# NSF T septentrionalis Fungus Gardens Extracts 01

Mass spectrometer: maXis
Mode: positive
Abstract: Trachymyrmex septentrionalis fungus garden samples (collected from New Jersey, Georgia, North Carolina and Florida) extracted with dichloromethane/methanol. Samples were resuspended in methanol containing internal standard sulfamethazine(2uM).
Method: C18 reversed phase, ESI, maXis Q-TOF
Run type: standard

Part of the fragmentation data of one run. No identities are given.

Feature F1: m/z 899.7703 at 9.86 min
(279.233 19)
(603.529 53)
(604.540 26)
(605.560 17)
(613.474 24)
(617.509 100)
(618.530 27)
(624.289 19)
(721.868 15)
(895.742 42)
(896.740 48)
(896.804 25)
(897.762 32)
(899.757 20)

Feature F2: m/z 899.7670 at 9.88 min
(251.229 21)
(252.253 21)
(266.258 22)
(279.229 30)
(297.242 20)
(481.316 20)
(597.476 22)
(603.533 53)
(604.535 21)
(617.509 80)
(618.523 35)
(895.732 56)
(896.726 73)
(897.754 100)

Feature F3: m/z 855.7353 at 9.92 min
(209.116 14)
(243.210 15)
(345.112 12)
(381.309 14)
(383.173 13)
(411.366 28)
(429.362 44)
(429.427 15)
(430.369 27)
(577.521 27)
(579.527 13)
(599.608 12)
(687.505 13)
(855.734 100)

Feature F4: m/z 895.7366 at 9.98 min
(277.215 11)
(539.240 67)
(540.239 45)
(541.271 13)
(577.524 13)
(578.513 20)
(599.498 16)
(601.518 38)
(613.466 13)
(615.259 11)
(616.267 13)
(617.514 29)
(618.513 16)
(895.735 100)

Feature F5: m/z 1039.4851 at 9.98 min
(306.976 12)
(367.101 17)
(466.247 11)
(475.356 11)
(593.276 22)
(594.535 11)
(664.451 12)
(871.573 100)
(872.575 81)
(873.605 24)
(916.525 12)
(978.746 10)
(1036.788 12)
(1037.709 12)

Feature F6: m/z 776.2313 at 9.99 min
(223.062 17)
(281.050 19)
(285.006 11)
(299.063 35)
(300.062 13)
(341.016 16)
(355.069 100)
(356.070 31)
(357.066 19)
(359.028 29)
(360.028 15)
(371.098 19)
(373.086 9)
(429.086 19)

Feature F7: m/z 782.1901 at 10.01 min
(224.064 18)
(285.009 18)
(299.061 29)
(301.061 38)
(355.073 37)
(356.071 44)
(357.064 63)
(358.067 27)
(359.032 22)
(360.034 15)
(361.028 14)
(362.029 15)
(431.092 21)
(782.189 100)

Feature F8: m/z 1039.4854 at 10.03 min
(305.156 4)
(321.106 4)
(445.232 4)
(486.980 4)
(593.271 11)
(593.544 4)
(594.282 7)
(742.977 4)
(831.036 6)
(871.570 100)
(872.580 43)
(873.576 19)
(897.697 3)
(1020.631 5)

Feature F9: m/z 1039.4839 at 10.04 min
(459.243 6)
(577.526 4)
(592.268 5)
(593.275 14)
(594.292 5)
(603.533 4)
(681.255 4)
(837.659 5)
(871.571 100)
(872.579 65)
(873.590 7)
(902.457 4)
(926.763 5)
(1036.823 4)

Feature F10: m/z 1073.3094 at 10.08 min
(281.052 10)
(285.008 8)
(299.063 24)
(301.056 9)
(355.072 100)
(356.075 23)
(357.065 10)
(359.027 19)
(371.096 37)
(373.087 13)
(429.086 25)
(430.091 16)
(431.082 13)
(445.119 15)

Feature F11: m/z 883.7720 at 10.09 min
(275.201 33)
(280.232 18)
(316.303 17)
(382.279 18)
(385.933 17)
(391.295 18)
(568.391 17)
(606.246 21)
(608.254 23)
(608.312 17)
(609.269 100)
(610.261 38)
(881.760 60)
(883.771 59)

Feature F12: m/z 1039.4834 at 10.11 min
(221.082 2)
(533.249 4)
(534.260 5)
(593.277 21)
(594.281 11)
(603.530 2)
(708.426 2)
(870.559 4)
(871.571 100)
(871.838 2)
(872.574 66)
(872.675 2)
(873.580 13)
(874.583 4)

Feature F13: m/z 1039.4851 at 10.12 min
(456.060 4)
(533.247 5)
(593.275 24)
(594.281 6)
(870.575 3)
(871.571 100)
(872.576 73)
(873.573 19)
(874.555 4)

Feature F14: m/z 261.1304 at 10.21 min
(177.134 14)
(201.111 10)
(230.888 15)
(239.871 7)
(256.892 10)
(261.131 100)

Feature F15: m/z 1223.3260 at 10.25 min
(223.061 20)
(225.045 29)
(281.051 18)
(285.009 19)
(297.088 18)
(299.064 32)
(355.070 100)
(357.067 24)
(371.100 39)
(429.089 67)
(430.087 25)
(431.076 22)
(445.113 19)
(448.122 14)

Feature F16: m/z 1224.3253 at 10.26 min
(223.063 31)
(224.070 15)
(297.081 27)
(299.068 21)
(341.007 17)
(355.067 39)
(356.069 50)
(357.072 15)
(371.100 100)
(429.095 43)
(430.089 20)
(431.088 32)
(432.077 17)
(445.123 40)

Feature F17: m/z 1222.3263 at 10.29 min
(223.066 44)
(224.064 26)
(226.045 19)
(281.056 24)
(285.012 20)
(297.088 21)
(299.061 40)
(355.066 100)
(371.100 66)
(372.107 60)
(429.086 65)
(430.083 38)
(431.076 41)
(447.118 23)

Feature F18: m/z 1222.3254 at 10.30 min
(223.065 59)
(225.043 28)
(297.081 26)
(299.061 82)
(355.069 100)
(356.076 25)
(357.068 32)
(371.109 39)
(372.094 22)
(429.087 83)
(430.093 31)
(445.116 31)
(872.573 15)
(886.533 20)

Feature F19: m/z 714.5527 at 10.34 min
(245.032 6)
(281.164 6)
(282.275 6)
(299.193 7)
(302.280 6)
(333.207 10)
(337.018 6)
(377.331 12)
(378.318 6)
(433.306 100)
(434.310 14)
(547.066 6)
(686.592 6)
(714.554 18)

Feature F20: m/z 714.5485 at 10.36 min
(299.061 4)
(303.224 4)
(355.065 7)
(393.337 5)
(418.319 7)
(433.309 100)
(434.306 40)
(435.315 6)
(446.363 4)
(452.321 4)
(537.476 4)
(585.525 5)
(695.673 6)
(714.556 16)

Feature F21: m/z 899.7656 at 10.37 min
(251.236 21)
(279.233 25)
(297.242 16)
(319.221 21)
(427.355 17)
(487.156 15)
(603.531 75)
(604.536 34)
(617.519 100)
(618.515 39)
(895.739 26)
(896.733 76)
(897.745 76)
(899.754 20)

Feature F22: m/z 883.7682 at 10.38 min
(433.314 12)
(533.248 5)
(547.233 25)
(548.251 9)
(575.494 5)
(606.257 5)
(607.251 16)
(608.262 25)
(609.270 100)
(610.265 13)
(713.559 23)
(714.560 5)
(715.546 9)
(881.747 10)

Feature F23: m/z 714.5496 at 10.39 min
(245.107 4)
(300.065 5)
(355.076 4)
(379.324 4)
(401.335 4)
(433.306 100)
(434.311 43)
(435.307 8)
(436.317 6)
(461.401 4)
(549.477 4)
(695.533 7)
(696.535 5)
(714.551 23)

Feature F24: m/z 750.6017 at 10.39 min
(238.120 23)
(252.176 11)
(265.207 15)
(277.183 12)
(293.280 11)
(298.258 13)
(377.321 100)
(378.333 39)
(380.318 13)
(393.320 11)
(435.325 12)
(499.281 14)
(591.501 12)
(747.533 21)

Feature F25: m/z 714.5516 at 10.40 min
(249.088 2)
(363.243 3)
(433.306 100)
(434.312 35)
(435.316 5)
(436.310 2)
(451.313 3)
(485.352 2)
(537.490 2)
(695.520 3)
(714.550 10)

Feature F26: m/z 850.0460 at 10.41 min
(239.091 7)
(241.152 9)
(267.162 7)
(299.062 12)
(325.139 8)
(355.073 26)
(356.067 8)
(551.285 8)
(577.477 8)
(577.520 18)
(717.568 8)
(808.005 100)
(809.003 22)
(847.616 8)

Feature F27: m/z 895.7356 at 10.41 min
(279.234 10)
(539.241 73)
(575.504 9)
(575.540 9)
(577.518 29)
(601.528 13)
(602.511 9)
(613.482 14)
(615.255 18)
(616.264 11)
(616.495 13)
(617.509 19)
(891.708 10)
(895.740 100)

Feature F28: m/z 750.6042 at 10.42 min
(187.147 14)
(199.147 10)
(217.195 9)
(233.239 11)
(239.192 11)
(253.194 27)
(255.213 10)
(279.215 14)
(297.262 21)
(305.226 9)
(375.297 11)
(377.320 100)
(378.323 63)
(747.765 10)

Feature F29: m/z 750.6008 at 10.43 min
(173.129 7)
(181.100 8)
(197.131 8)
(251.177 20)
(253.193 12)
(267.199 7)
(293.232 7)
(328.972 7)
(377.320 100)
(378.326 43)
(468.409 9)
(593.281 8)
(606.550 9)
(747.566 8)

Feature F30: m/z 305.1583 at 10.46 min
(191.116 10)
(192.868 12)
(209.135 20)
(212.962 7)
(218.884 15)
(224.861 13)
(245.879 5)
(302.992 7)
(305.154 100)
